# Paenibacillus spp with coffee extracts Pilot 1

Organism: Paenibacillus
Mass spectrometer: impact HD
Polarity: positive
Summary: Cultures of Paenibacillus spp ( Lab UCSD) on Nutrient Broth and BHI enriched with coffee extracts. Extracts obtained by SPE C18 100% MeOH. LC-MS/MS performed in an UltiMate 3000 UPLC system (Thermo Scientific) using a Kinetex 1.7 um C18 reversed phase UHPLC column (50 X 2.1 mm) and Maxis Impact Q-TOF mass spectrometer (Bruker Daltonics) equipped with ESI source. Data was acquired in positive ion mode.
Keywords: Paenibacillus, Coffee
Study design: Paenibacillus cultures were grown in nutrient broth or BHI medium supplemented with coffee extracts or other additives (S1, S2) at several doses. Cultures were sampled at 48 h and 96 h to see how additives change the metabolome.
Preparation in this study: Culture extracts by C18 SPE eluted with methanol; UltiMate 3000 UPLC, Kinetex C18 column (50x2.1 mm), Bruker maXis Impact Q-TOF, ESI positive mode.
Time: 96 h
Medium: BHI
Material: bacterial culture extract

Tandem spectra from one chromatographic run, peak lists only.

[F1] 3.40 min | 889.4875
strong (>30%): 229.1341 383.2195 627.3500
medium (5-30%): 217.1124 245.1101 263.1213 286.1602 360.1818 384.2232 399.1938 530.2958 628.3546 889.4861
weak (<5%): 155.0525 235.1250

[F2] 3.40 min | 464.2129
strong (>30%): 407.6678 408.1673 464.2097
medium (5-30%): 72.0397 86.0552 120.0482 129.0707 136.0443 159.0641 175.0582 195.0617 197.1049 222.9464 235.1218 255.1288 271.0345 298.9374 316.9524 333.1434 345.1283 350.1308 358.1304 407.1774 408.6708 415.1755 441.7141 461.2742 462.2427

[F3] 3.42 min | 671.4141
strong (>30%): 473.2705 474.2734
medium (5-30%): 120.0465 126.0219 195.0891 217.1117 245.1088 279.1534 360.1807 376.2129 377.2166
weak (<5%): 70.0211 199.1212 342.1698 475.2749

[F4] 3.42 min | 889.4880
strong (>30%): 383.2198
medium (5-30%): 217.1117 229.1343 235.1234 245.1091 263.1206 286.1618 360.1822 384.2224 627.3503 628.3520 889.4866
weak (<5%): 155.0525 230.1366 399.1929 530.2936

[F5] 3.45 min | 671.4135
strong (>30%): 473.2706 474.2735
medium (5-30%): 120.0460 195.0880 217.1131 245.1096 279.1548 360.1802 376.2146 377.2173
weak (<5%): 70.0221 171.1228 199.1224 246.1126 342.1721 475.2731

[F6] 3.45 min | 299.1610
strong (>30%): 167.0667 299.1605
medium (5-30%): 98.9375 135.0741 151.0936 162.0875 168.0694 253.1510

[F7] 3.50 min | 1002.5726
strong (>30%): 383.2189 627.3491
medium (5-30%): 136.0438 185.1413 213.1374 217.1130 229.1342 245.1086 286.1606 376.2145 384.2214 399.1953 408.1857 530.2950 620.3437 628.3564 790.4208 791.4238 1002.5715
weak (<5%): 380.1904 473.2661 629.3575

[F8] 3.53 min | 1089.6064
strong (>30%): 383.2195 627.3494
medium (5-30%): 155.0512 201.0992 217.1135 229.1351 286.1609 300.1790 384.2218 408.1821 463.2485 628.3571 707.3804 708.3811 790.4146 791.4226 1089.6029
weak (<5%): 245.1090 337.2102 399.1913 530.2886 560.3157 679.3812

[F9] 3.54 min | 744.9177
strong (>30%): 169.1071 229.1338 338.1221 409.1994 437.1955
medium (5-30%): 70.0217 120.0437 170.1089 183.1245 197.1048 198.1070 200.1162 230.1402 244.1112 245.1034 310.1995 339.1232 376.2203 410.2049 438.1964 439.2001 500.9012 530.2755 550.2795 551.2903 578.8607 624.8814 686.4105

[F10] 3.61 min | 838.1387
strong (>30%): 245.0944 583.3235
medium (5-30%): 173.1028 226.0979 246.0968 340.1494 342.1690 355.1541 427.2595 453.2409 455.2592 472.2921 584.3265 635.3523 638.3514 639.3577 653.3594 827.4340 834.4783
weak (<5%): 120.0477 197.1032 296.1827 425.2451 522.2652 537.2952 636.3469 654.3722 828.4313

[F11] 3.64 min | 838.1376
strong (>30%): 245.0954
medium (5-30%): 70.0205 173.1030 226.0975 244.1085 246.0994 296.1819 298.1561 308.1822 340.1555 342.1678 425.2429 453.2377 455.2598 456.2629 472.2830 486.2585 537.2990 540.2683 583.3232 584.3249 635.3493 638.3499 653.3608 654.3610 827.4271 828.4448
weak (<5%): 555.3288

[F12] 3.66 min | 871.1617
strong (>30%): 227.0825 344.1696 583.3224 653.3629
medium (5-30%): 197.1039 199.0847 226.0970 229.0972 247.1093 296.1837 326.1579 340.1489 342.1690 345.1726 425.2419 453.2395 454.2389 455.2594 472.2849 473.2738 537.3011 555.3318 584.3257 585.3231 635.3530 636.3387 638.3518 654.3658

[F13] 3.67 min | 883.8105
strong (>30%): 226.0975 227.0816 340.1508 344.1703 425.2419 453.2406
medium (5-30%): 115.0511 173.1017 198.0993 199.0853 200.1165 201.1008 229.0960 245.0924 247.1086 341.1518 345.1729 426.2451 454.2463 522.2686 523.2479 636.3437 653.3610 654.3607 816.7808 817.1047 817.4409 817.7690

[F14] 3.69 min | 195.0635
strong (>30%): 138.0345
medium (5-30%): 83.0193 98.0218 109.0037 110.0354 123.0087 139.0373 154.0436 195.0627
weak (<5%): 70.0219

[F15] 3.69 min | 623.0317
strong (>30%): 477.9843 540.0034 623.0313
medium (5-30%): 289.9281 331.9415 351.9483 393.9618 413.9699 415.9655 455.9823 457.9782 475.9885 541.0054 558.0143
weak (<5%): 287.9331 290.9136 353.9437 373.9550

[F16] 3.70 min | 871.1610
strong (>30%): 344.1702 583.3228 653.3637
medium (5-30%): 197.1024 199.0862 226.0990 227.0817 228.0842 245.1009 247.1091 296.1808 340.1557 342.1683 345.1717 453.2373 455.2561 456.2612 472.2829 486.2662 522.2667 540.2754 584.3248 585.3223 625.3680 635.3511 638.3542 654.3651 682.3972

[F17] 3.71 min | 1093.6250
strong (>30%): 344.1695 926.5026
medium (5-30%): 227.0822 229.0970 247.1089 342.1710 345.1747 454.2237 455.2622 472.2359 473.2689 583.3240 584.3326 865.4850 927.5076 928.5087 1025.5767 1032.6112
weak (<5%): 199.0831 472.2863 555.3264 866.4849

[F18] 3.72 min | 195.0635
strong (>30%): 110.0352 138.0348
medium (5-30%): 83.0191 109.0026 123.0084 139.0365 195.0638
weak (<5%): 132.9262 150.9392 154.0451

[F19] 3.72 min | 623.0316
strong (>30%): 477.9843 540.0029 558.0142 623.0312
medium (5-30%): 289.9265 331.9408 351.9500 393.9614 413.9686 415.9649 455.9815 457.9778 475.9884 541.0063
weak (<5%): 269.9200 287.9322 290.9127 291.9249 329.9445 333.9360 353.9440 373.9540 478.9802

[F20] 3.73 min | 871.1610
strong (>30%): 344.1691 473.2691 474.2731
medium (5-30%): 72.0380 173.1044 197.1027 199.0830 211.1240 229.1004 243.1230 245.1037 247.1127 279.1532 296.1814 340.1543 342.1708 345.1730 376.2112 409.2313 455.2584 456.2666 475.2719 583.3223 584.3307 620.3376 626.3644 638.3477 653.3668

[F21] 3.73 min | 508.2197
strong (>30%): 508.2182
medium (5-30%): 243.0931 244.0973 360.1591
weak (<5%): 98.9396 103.0180 110.0335 116.0377 120.0465 129.0700 130.0320 131.0163 195.0627 196.0611 210.0786 225.1025 226.1353 269.0960 300.1464 301.0700 321.1472 358.1435 361.1602

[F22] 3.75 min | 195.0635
strong (>30%): 110.0354 138.0347
medium (5-30%): 83.0193 123.0093 139.0364 154.0446 195.0637
weak (<5%): 70.0209 109.0038 132.9265

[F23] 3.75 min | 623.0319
strong (>30%): 477.9839 540.0031 558.0144 623.0313
medium (5-30%): 287.9320 289.9278 331.9417 351.9491 353.9440 393.9613 413.9687 415.9641 455.9820 457.9776 475.9886 541.0051
weak (<5%): 290.9118 329.9450 333.9365 373.9543 395.9583 478.9829

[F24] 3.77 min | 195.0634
strong (>30%): 138.0346
medium (5-30%): 83.0194 98.0221 110.0351 123.0089 139.0361 195.0629
weak (<5%): 132.9271 154.0449

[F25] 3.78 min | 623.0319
strong (>30%): 477.9844 540.0037 558.0157 623.0317
medium (5-30%): 289.9271 290.9122 331.9413 333.9359 351.9488 393.9618 413.9698 415.9654 455.9812 457.9784 475.9878 541.0048
weak (<5%): 269.9217 274.9148 287.9330 291.9245 352.9347 353.9451 373.9545 559.0195

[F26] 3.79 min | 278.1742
strong (>30%): 91.0153 105.0329 117.0352 129.0365 155.0573 178.0518 179.0595 191.0608 192.0671 203.0613 205.0771 218.0874 233.1127 278.1742
medium (5-30%): 84.0396 98.9378 103.0167 115.0195 141.0385 153.0418 156.0603 180.0638 193.0757 204.0693 206.0824 217.0822 219.0893 231.0984

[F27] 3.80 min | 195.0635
strong (>30%): 138.0344
medium (5-30%): 83.0194 110.0349 123.0092 139.0379 195.0634
weak (<5%): 70.0210

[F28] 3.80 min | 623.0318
strong (>30%): 477.9833 540.0027 558.0140 623.0309
medium (5-30%): 287.9328 289.9277 331.9417 351.9488 393.9616 413.9690 415.9644 455.9813 457.9766 475.9878 541.0050
weak (<5%): 125.9579 269.9194 290.9131 311.9335 353.9429 373.9559 395.9569 478.9835 559.0159

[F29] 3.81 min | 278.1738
strong (>30%): 91.0146 105.0331 117.0348 155.0564 178.0511 179.0591 191.0607 203.0617 204.0690 205.0780 218.0872 233.1116
medium (5-30%): 84.0398 103.0172 115.0191 118.0380 129.0375 141.0380 190.0525 192.0670 193.0761 206.0809 216.0719 217.0789 219.0896 234.1167 278.1736
weak (<5%): 153.0404

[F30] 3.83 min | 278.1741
strong (>30%): 91.0149 105.0331 117.0351 155.0568 179.0584 191.0607 203.0621 205.0780 218.0876 233.1120
medium (5-30%): 84.0397 115.0191 129.0374 141.0387 178.0517 190.0531 192.0669 193.0752 204.0695 206.0803 217.0798 219.0915 231.0951 234.1168 278.1736
weak (<5%): 103.0173 118.0388 153.0405
